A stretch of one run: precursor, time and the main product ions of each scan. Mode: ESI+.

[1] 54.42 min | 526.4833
83.0610 12
85.0790 9
88.9780 19
100.1220 100
102.0800 15
122.9981 7
133.0370 27
177.0240 12
184.0951 7
284.3360 7
285.1350 8
327.4020 15
356.8631 7
372.9040 8
401.0331 7
443.0330 8
509.2931 6
526.4820 39

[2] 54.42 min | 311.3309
56.9990 9
68.9771 4
71.0341 3
72.9891 22
83.0760 4
91.0281 18
97.1000 5
221.0571 98
225.0591 41
227.0381 6
238.2150 4
238.9810 100

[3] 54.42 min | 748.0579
88.1110 100
225.1980 10
286.2740 10
287.2601 34
414.8270 11
430.8751 14
456.8791 17
472.2931 11
499.6850 18
513.9561 11
514.7300 24
541.9430 40
552.4660 14
581.6420 9
606.5370 9
617.8660 16
623.8880 9
636.8691 11

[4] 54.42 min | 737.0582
88.1190 11
184.0700 100
358.9041 9
376.8421 11
386.7640 28
428.4501 19
428.8700 26
443.7541 10
464.7410 9
468.7691 10
470.7500 23
471.1110 15
512.9520 30
527.8110 26
555.0120 68
559.8130 24
660.9380 23
721.4700 10

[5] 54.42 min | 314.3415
55.0101 63
57.0370 10
81.0730 32
88.1031 4
91.0611 100
92.0331 53
99.0731 8
148.9200 40
149.9530 32
153.1301 4
225.0980 82
226.0161 5

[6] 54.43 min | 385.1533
57.0471 14
71.0230 13
72.9980 20
88.0701 10
90.9521 17
101.0770 16
111.0540 57
129.0320 100
147.0611 55
224.0201 9
224.9350 9
225.9580 13
226.9510 15
228.0330 20
284.7750 12
285.1330 15
298.1140 8
355.1060 37

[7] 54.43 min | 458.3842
70.9301 7
71.9850 6
74.0080 30
88.0630 100
102.1070 32
103.0650 11
127.1351 58
146.9001 6
180.9981 14
187.1290 7
199.1711 18
203.0150 18
297.0191 9
308.2780 26
354.1470 6
356.6581 8
412.3141 6
426.1681 12

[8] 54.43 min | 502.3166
74.1071 10
87.8910 11
91.0410 10
119.0960 7
121.0840 19
149.0801 35
164.9110 8
166.9740 34
254.8050 12
299.0210 100
344.8900 26
346.8070 10
359.2330 16
399.3461 9
415.0370 43
420.7421 14
475.1511 12
486.5591 9

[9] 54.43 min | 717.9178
184.1281 56
386.6810 61
388.7400 34
399.7210 34
402.7521 50
430.8840 93
443.8401 44
469.7491 32
472.8300 47
497.6920 100
500.8790 66
512.8370 37
514.8441 57
523.8521 37
525.6870 52
526.0900 53
554.9301 44
567.8831 43

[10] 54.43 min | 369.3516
54.9730 4
56.9790 16
71.0331 18
72.9830 37
91.0710 36
101.1040 47
111.0471 73
129.0871 100
147.0780 39
148.9960 11
150.9751 5
167.0141 8
269.0310 8
285.0561 55
298.9930 7
300.9900 12
355.0410 23
357.7450 32

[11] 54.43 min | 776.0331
384.7640 42
399.8140 23
426.8021 52
441.8010 20
442.8360 10
468.9571 51
483.8270 44
510.9580 100
514.8530 57
526.8441 16
541.9750 11
543.0190 50
552.9260 16
564.9090 19
578.9561 46
591.8000 23
605.9990 26
716.0031 55

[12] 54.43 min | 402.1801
73.0200 16
91.1160 16
99.0461 88
100.0590 23
148.9800 26
166.9970 16
171.1821 20
221.0630 35
222.0710 55
225.0500 78
226.0040 100
239.0901 38
240.1051 61
295.0641 26
296.0521 90
299.0440 18
300.0900 45
314.0201 20

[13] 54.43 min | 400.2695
54.8910 5
56.9350 14
71.0190 12
73.9210 5
85.1110 5
88.0551 100
101.0620 7
102.0980 16
111.1170 8
130.0581 4
165.1931 6
198.9810 11
200.0490 4
239.0550 7
249.0900 15
267.1970 21
277.0100 5
295.1750 8

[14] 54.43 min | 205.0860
56.9601 25
81.0090 44
85.0771 17
87.9371 16
114.9360 19
122.0140 31
131.9370 19
132.9920 65
134.9631 22
136.1230 31
149.0490 34
150.0081 100
162.0780 23
163.9841 46
165.1481 18
177.8590 65
188.0070 50
190.9850 36

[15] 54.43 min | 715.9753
356.6920 37
384.7580 76
396.9120 11
426.8441 91
440.6841 10
441.8560 39
468.8310 71
483.7690 26
484.1610 11
510.9590 100
514.7601 41
521.7081 26
542.8940 38
563.8640 11
564.7380 15
578.9531 57
591.9061 23
606.0870 57

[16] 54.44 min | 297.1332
56.9360 18
69.0001 15
72.9580 26
74.9170 7
81.0690 9
83.0230 11
85.0931 7
91.0161 21
93.0270 7
95.0551 6
97.0430 8
111.1390 6
225.0511 42
226.1290 17
227.0891 100
229.0040 14
280.9001 8
282.9611 13

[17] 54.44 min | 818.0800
184.0550 49
186.0890 17
356.7300 41
384.7120 18
385.0141 16
426.8830 29
441.8421 15
442.8311 17
468.8710 24
484.9500 14
495.7960 14
510.6820 20
511.0630 36
523.0771 14
526.0490 23
537.8170 25
553.0000 100
757.8221 27

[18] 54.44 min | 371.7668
73.0011 6
91.0970 6
285.0331 5
286.0161 12
355.7220 5
356.1260 6
357.7540 100

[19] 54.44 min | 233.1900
56.9271 100
59.0181 31
68.9491 21
105.0040 24
107.0290 25
111.1490 18
119.0190 22
121.0490 22
135.0970 32
145.0190 35
149.1530 26
158.9710 19
162.8961 18
173.0330 22
176.9681 34
177.9261 17
186.9781 21
215.0171 42

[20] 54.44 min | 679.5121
202.0730 10
263.3240 11
326.0640 16
368.2991 10
431.1190 10
435.4590 16
456.2391 20
495.2590 33
495.5950 10
495.9571 13
515.1190 10
551.1981 22
551.5010 26
556.9120 10
607.5051 62
616.7790 20
662.5880 100
663.4631 42

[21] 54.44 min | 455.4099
71.0261 13
88.0310 18
88.9880 15
102.0510 39
110.9711 12
121.1311 10
149.1851 27
168.9731 10
213.0880 34
231.0171 100
301.1410 10
308.2870 11
355.2560 11
355.6790 14
356.0000 17
385.1160 15
386.3170 10
437.3320 55

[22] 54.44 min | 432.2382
73.9451 18
88.0141 16
98.8831 23
102.0780 26
107.1060 7
119.0901 100
133.1250 18
135.0280 56
149.0810 7
159.0060 8
167.8780 7
251.1920 7
281.2230 11
336.1330 6
349.1070 6
362.3650 16
373.1100 7
415.1960 8

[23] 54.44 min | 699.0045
148.9680 28
221.0790 70
222.1060 25
224.9990 59
225.9630 43
239.1270 100
239.7960 31
240.1510 41
294.9270 32
295.2570 37
299.0710 45
299.9800 37
370.0190 53
370.4190 21
472.5780 27
514.8810 36
556.9760 44
588.9190 20

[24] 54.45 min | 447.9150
73.0280 17
74.8951 18
93.0070 13
99.0340 100
100.0681 13
149.0190 27
149.8480 12
150.9550 16
208.9101 59
209.2160 17
211.0451 19
318.8941 15
320.9230 19
344.1460 17
359.9360 34
360.7830 11
361.7980 32
362.2401 38

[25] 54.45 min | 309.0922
56.9491 22
58.9551 100
117.0010 8
123.0421 26
207.1070 3
263.2440 3
267.2910 3

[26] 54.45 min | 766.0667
74.0470 39
83.0221 31
184.1210 99
379.1850 83
441.8690 33
466.8910 36
509.0490 65
524.8620 41
540.9930 38
550.7640 42
551.0660 100
582.9020 58
585.7450 27
586.9380 50
603.1390 38
616.8871 55
622.8780 52
625.5040 38

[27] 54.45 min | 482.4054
70.9770 13
88.1121 39
89.1060 56
133.1030 32
142.1631 23
151.0891 11
184.0310 14
283.1580 100
354.6860 16
355.0410 15
359.8610 14
370.6640 25
371.0550 21
401.1941 13
422.6691 11
426.3080 15
464.4640 17
465.1600 15

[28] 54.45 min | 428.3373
57.0211 15
71.0900 19
71.9701 4
74.1031 6
81.0360 4
88.1130 3
97.0770 4
102.1170 4
121.0660 13
121.9911 6
139.0811 30
140.1290 19
157.1061 3
185.1201 27
186.0960 13
203.0611 100
204.1071 65

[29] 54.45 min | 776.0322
356.7910 18
426.7561 44
427.7450 25
428.1370 30
441.9531 21
468.8390 22
469.9390 69
484.7081 28
511.8951 100
514.7780 20
515.8740 45
539.0680 19
543.8200 60
553.7910 18
580.0020 46
593.0300 29
607.0040 35
716.9560 98

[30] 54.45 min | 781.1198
88.0910 100
102.1120 7
184.1691 23
397.7980 6
399.8300 8
425.8321 15
468.0220 10
482.8881 12
508.9451 20
509.9650 29
524.7791 29
551.9830 69
557.0720 13
568.8740 8
583.9860 33
598.4421 9
722.6611 8
758.6421 7

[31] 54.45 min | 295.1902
56.9580 7
72.9741 22
91.0340 23
225.0110 100
227.0250 16
228.9830 3

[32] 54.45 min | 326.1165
56.9350 22
58.9561 83
70.9321 15
74.0491 5
85.0640 7
88.0260 30
88.9240 8
95.1310 10
117.0250 7
121.0170 16
165.0790 8
182.9420 9
241.9450 100
242.2710 46
256.0781 4
268.1521 7
284.0201 10
308.2830 6

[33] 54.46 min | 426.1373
58.9681 6
88.0420 11
101.0090 15
102.0580 3
111.0991 4
228.9940 12
270.9280 8
355.7621 100
369.9341 4
384.1870 8

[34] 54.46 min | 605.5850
67.0131 13
81.0891 24
85.0111 22
95.0360 26
109.1021 20
123.0931 13
149.1400 9
151.1821 14
265.2310 13
267.2991 14
293.2631 10
299.2071 100
346.3180 93
415.6971 10
430.6891 11
457.6721 17
482.5531 11
570.5620 71

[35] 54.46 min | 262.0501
57.0060 7
58.0000 6
70.9560 6
81.0281 5
85.1150 5
95.0110 10
98.9950 27
114.9780 8
140.9121 5
158.8801 23
159.9440 21
172.1811 8
172.9200 5
176.8891 9
177.9430 100
205.9600 6
218.0450 11
219.7741 6

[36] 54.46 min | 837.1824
102.0520 85
184.1161 100
356.0390 10
429.1480 10
442.9170 11
468.7521 19
488.5970 16
509.9091 29
510.3521 11
512.9630 10
524.7490 30
525.2260 11
551.9990 29
552.9730 11
577.6840 11
583.7720 21
656.8251 11
689.3840 12

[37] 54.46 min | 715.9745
385.8281 89
400.7530 32
427.7720 81
442.8210 29
468.5510 25
484.7210 31
494.7530 40
510.9470 33
511.9060 100
515.8461 44
522.6310 36
522.9770 42
543.9800 33
550.7581 29
551.0830 25
565.9950 28
579.9171 77
606.9501 60

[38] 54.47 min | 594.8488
356.7580 40
357.0630 18
385.9041 27
400.1820 28
400.6780 36
401.1320 36
427.8101 18
428.7500 60
429.0810 27
442.9620 29
443.4711 51
470.8481 100
484.7920 36
485.7480 33
499.0850 19
499.5530 21
512.9490 31
551.8020 18

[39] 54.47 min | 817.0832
119.0590 8
135.1761 12
184.0720 100
355.9901 14
440.9860 10
441.7180 16
471.5651 7
483.6970 8
492.6790 8
496.7790 8
509.9350 24
526.1430 8
551.9650 21
552.4510 9
578.7250 10
617.1730 8
624.9741 11
647.0820 13

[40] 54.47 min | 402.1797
56.9080 21
72.9900 25
85.1200 37
148.9330 74
222.1820 35
223.0060 26
224.0370 31
225.0201 41
226.0151 49
227.0730 73
228.0630 100
240.3010 33
241.1661 59
283.9231 20
297.2910 29
298.0561 67
300.0881 37
302.0771 42

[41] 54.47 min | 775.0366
314.2300 33
315.3070 67
355.9100 22
383.8660 31
424.7350 23
425.7860 30
467.9431 21
482.8590 25
509.8940 100
513.6890 37
514.0190 26
514.7720 23
541.9030 31
552.0380 25
577.9160 51
590.8960 28
605.0840 58
714.9630 33

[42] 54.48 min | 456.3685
70.9811 4
74.1020 29
88.0570 12
102.0660 100
295.1730 3
356.9531 5
438.2231 4

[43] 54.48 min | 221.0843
56.9440 5
72.9460 29
73.9830 3
74.9081 8
81.0660 4
89.0700 4
91.0201 21
92.0700 4
93.0190 14
94.9450 3
107.1260 3
111.0590 3
121.0450 6
148.9480 100
163.0530 3
176.9441 9
208.9870 8

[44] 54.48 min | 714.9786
121.0090 24
355.7090 36
383.9750 24
398.8221 38
425.8800 91
440.7901 46
466.6891 17
467.8390 70
481.8421 18
482.8600 28
509.8570 100
513.8890 41
520.9371 22
541.6830 19
562.9730 26
577.9951 61
590.9670 25
605.0391 52

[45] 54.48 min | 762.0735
88.0660 45
102.1170 100
184.0260 33
227.1581 6
299.0760 11
358.8950 7
415.9190 6
486.2171 7
524.0180 9
541.6570 6
556.6750 6
557.1370 6
582.9860 6
594.0360 6
618.8100 22
620.8440 9
675.8950 6
718.4180 5

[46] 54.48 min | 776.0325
88.0850 100
102.0840 73
428.8511 35
429.7680 38
471.6650 65
472.0520 47
480.8540 32
486.8800 40
498.9460 30
513.9460 47
545.0231 39
545.8951 96
549.7690 39
550.1530 64
567.1071 38
581.9191 43
608.9930 52
718.9180 49

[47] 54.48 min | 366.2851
56.9991 18
58.9140 41
83.0861 10
88.0620 100
97.0290 20
101.0650 58
102.1140 28
111.0490 11
157.0621 12
171.1631 9
177.1601 14
212.2130 10
239.0160 9
302.7090 10
305.9411 14
324.0831 19
331.3430 19
348.1851 26

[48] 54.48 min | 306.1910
54.8971 4
56.9090 6
70.9970 4
72.9910 5
88.0850 48
99.0550 100
112.9991 5
126.1381 3
164.0430 4
168.8780 5
194.0290 4
218.0350 3
227.1080 8
235.9650 5
253.1470 4
263.8801 5
264.3130 3
288.0570 6

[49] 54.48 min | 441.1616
58.9200 18
60.0471 14
71.0470 3
74.0831 7
88.0611 100
99.1100 42
102.1211 56
117.1400 11
120.1551 4
229.0511 3
331.1770 4
351.8240 6
353.1440 31
355.9070 4
371.1671 4
372.0160 32
382.1870 5
400.3081 9

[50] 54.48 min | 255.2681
54.9460 33
56.9350 100
68.9870 50
83.0731 54
85.0471 38
88.0811 27
97.0660 41
98.9990 33
107.0631 27
109.1190 31
110.9751 27
114.0641 34
125.0700 34
135.1650 35
142.0950 52
152.9190 27
173.0880 32
199.0580 49

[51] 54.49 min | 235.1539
56.9790 100
81.0861 3
95.0750 4
97.1250 4
109.1270 4
118.1091 4
123.0271 5
160.9700 3
173.9510 3
175.2151 4
179.0511 80
217.2340 3

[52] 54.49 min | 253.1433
54.9210 15
57.0390 67
68.9321 14
70.9750 14
81.0760 24
83.0921 15
85.0880 21
97.0240 13
98.9800 100
105.0161 13
109.1000 22
123.0970 25
137.0110 17
140.9830 70
179.0680 36
197.0341 62
211.1350 15
229.0180 21

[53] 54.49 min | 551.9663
148.9751 8
221.0360 17
223.1060 17
225.0720 14
227.0130 8
239.1260 25
241.0430 14
294.9910 9
297.1480 9
299.0981 9
301.0251 11
355.8181 26
370.9580 11
383.7881 100
425.8050 77
467.8580 53
509.7740 11
510.1130 8

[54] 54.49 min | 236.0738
55.9470 9
56.9380 93
57.9650 45
58.9800 13
66.8880 6
70.9540 9
74.0260 12
86.0860 6
102.0630 40
105.0510 7
110.0330 5
140.9330 32
151.9581 5
179.0990 31
180.1170 94
194.1670 12
218.0881 17
219.0960 100

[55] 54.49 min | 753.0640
88.0910 76
89.0080 17
102.0970 17
184.0271 100
356.8390 8
368.1761 10
384.8871 9
422.7610 8
426.7800 16
468.9701 17
469.9111 14
482.8000 10
510.9430 10
525.9140 10
553.0760 30
584.9410 8
633.0730 37
653.0020 9

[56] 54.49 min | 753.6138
184.0260 100
185.0850 32
186.0240 10
508.9430 4
582.7800 4

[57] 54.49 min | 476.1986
87.9600 87
88.9431 21
142.0381 100
169.0520 23
224.0500 43
225.1121 52
226.0671 53
227.0381 28
238.8870 29
239.9831 40
241.0000 29
242.0360 40
296.0240 28
297.3180 20
300.0011 26
300.9140 52
302.0800 26
372.0691 66

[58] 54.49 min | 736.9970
74.0560 36
88.1220 11
102.1171 75
356.6740 18
384.7070 25
400.8180 12
426.7201 32
441.7650 15
468.9080 45
483.7480 15
510.9241 50
524.7570 14
525.8760 17
526.1890 16
553.0281 100
584.9440 36
619.8071 16
658.9060 12

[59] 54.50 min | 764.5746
102.0990 13
184.1100 100
339.4220 4
583.4500 3
625.6541 10
661.3691 4
665.7090 4
679.5541 25
707.6351 5
733.5081 4

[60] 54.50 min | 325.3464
56.9810 100
69.0380 87
71.0630 62
81.0291 50
82.9470 73
85.0450 58
96.9350 43
98.9940 27
110.9821 30
149.1180 31
159.0380 29
168.8361 28
175.0820 34
195.0660 34
223.2340 29
233.1711 30
265.0341 40
307.3611 43

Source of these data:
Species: Homo sapiens
Instrument: Orbitrap Eclipse
Run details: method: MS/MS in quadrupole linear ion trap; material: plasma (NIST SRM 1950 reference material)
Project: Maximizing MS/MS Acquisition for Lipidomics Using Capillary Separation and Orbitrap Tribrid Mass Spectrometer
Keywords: lipidomics, nanoLC, tribrid instrument
